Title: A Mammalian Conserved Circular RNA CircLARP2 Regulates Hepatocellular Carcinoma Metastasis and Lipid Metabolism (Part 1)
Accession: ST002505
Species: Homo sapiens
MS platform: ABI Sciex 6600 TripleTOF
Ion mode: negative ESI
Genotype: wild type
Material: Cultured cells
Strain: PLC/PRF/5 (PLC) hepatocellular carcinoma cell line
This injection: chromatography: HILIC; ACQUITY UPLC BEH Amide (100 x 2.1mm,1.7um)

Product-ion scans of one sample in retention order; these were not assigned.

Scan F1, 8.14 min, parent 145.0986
#m/z | intensity
78.958 | 100

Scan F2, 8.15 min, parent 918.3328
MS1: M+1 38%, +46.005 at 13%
#m/z | intensity
272.958 | 2
407.989 | 2
408.009 | 4
414.189 | 2
483.968 | 2
484.940 | 2
501.846 | 2
619.970 | 2
620.022 | 10
621.041 | 2
742.213 | 2
742.263 | 2
821.051 | 2
843.276 | 2
900.314 | 2
915.527 | 2
918.322 | 100

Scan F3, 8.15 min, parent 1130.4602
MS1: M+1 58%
#m/z | intensity
619.994 | 1
620.033 | 1
729.729 | 1
918.309 | 3
918.373 | 2
919.314 | 1
1008.116 | 1
1126.883 | 2
1130.461 | 100

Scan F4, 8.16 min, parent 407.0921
#m/z | intensity
74.011 | 16
78.960 | 100
96.971 | 64
101.017 | 16
111.009 | 32
151.973 | 16
158.914 | 16
166.961 | 16
166.978 | 16
168.043 | 16
176.924 | 16
176.936 | 16
210.991 | 16
211.005 | 16
232.976 | 16
272.949 | 16
274.958 | 16
287.991 | 16
294.041 | 32
294.056 | 16
296.855 | 16
309.172 | 16

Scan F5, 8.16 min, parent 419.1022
#m/z | intensity
78.956 | 100
96.005 | 25
96.966 | 100
96.971 | 25
109.044 | 25
111.006 | 25
148.022 | 25
153.030 | 75
154.017 | 25
158.921 | 25
168.021 | 25
168.040 | 25
170.057 | 75
171.042 | 25
176.932 | 75
176.945 | 25
178.938 | 50
212.017 | 25
267.066 | 25
285.078 | 25
400.843 | 25
401.085 | 25

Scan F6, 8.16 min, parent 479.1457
#m/z | intensity
78.961 | 21
86.027 | 14
96.967 | 7
120.011 | 7
128.036 | 100
134.028 | 29
134.035 | 7
153.061 | 7
153.070 | 7
158.928 | 21
171.079 | 14
201.066 | 7
211.072 | 7
221.056 | 36
227.056 | 14
245.060 | 52
256.904 | 7
263.065 | 21
314.079 | 14
332.087 | 14
350.093 | 36
479.146 | 36

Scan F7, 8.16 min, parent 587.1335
#m/z | intensity
78.959 | 33
128.031 | 67
181.064 | 33
194.943 | 33
197.052 | 33
210.092 | 33
221.058 | 33
227.037 | 33
263.049 | 33
263.069 | 33
272.093 | 67
304.057 | 100
304.072 | 67
306.060 | 33
410.978 | 67
416.133 | 67
425.080 | 100
466.114 | 67
488.970 | 67
489.937 | 67
489.956 | 67
587.137 | 67

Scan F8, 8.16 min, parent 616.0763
#m/z | intensity
78.955 | 16
176.930 | 16
254.075 | 16
272.090 | 48
273.088 | 16
277.015 | 16
306.067 | 16
309.069 | 16
399.988 | 16
482.952 | 16
509.930 | 16
518.098 | 32
518.121 | 16
587.100 | 16
587.134 | 16
598.049 | 16
616.072 | 100

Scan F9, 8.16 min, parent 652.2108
#m/z | intensity
96.962 | 6
128.032 | 19
158.933 | 12
175.025 | 6
254.075 | 6
272.083 | 6
275.084 | 12
275.093 | 6
279.051 | 6
304.060 | 19
306.079 | 12
328.054 | 12
404.133 | 12
523.167 | 12
554.115 | 31
572.117 | 19
572.141 | 31
572.171 | 12
573.156 | 12
634.160 | 12
634.189 | 19
652.213 | 100

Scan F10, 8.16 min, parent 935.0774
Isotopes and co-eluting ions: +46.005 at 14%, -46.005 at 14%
#m/z | intensity
402.998 | 12
549.096 | 6
629.043 | 6
652.062 | 6
652.206 | 18
662.184 | 6
680.075 | 6
680.188 | 18
680.221 | 12
681.218 | 6
917.045 | 6
935.064 | 100

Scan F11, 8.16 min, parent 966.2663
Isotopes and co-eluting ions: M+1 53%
#m/z | intensity
96.971 | 2
482.940 | 2
540.052 | 2
545.178 | 2
562.509 | 2
665.195 | 2
680.199 | 2
707.203 | 2
707.226 | 2
749.220 | 2
767.211 | 3
767.230 | 5
768.227 | 2
768.250 | 2
865.222 | 2
935.029 | 2
935.081 | 5
963.184 | 2
963.219 | 2
966.256 | 100

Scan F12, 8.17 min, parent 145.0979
#m/z | intensity
78.958 | 100
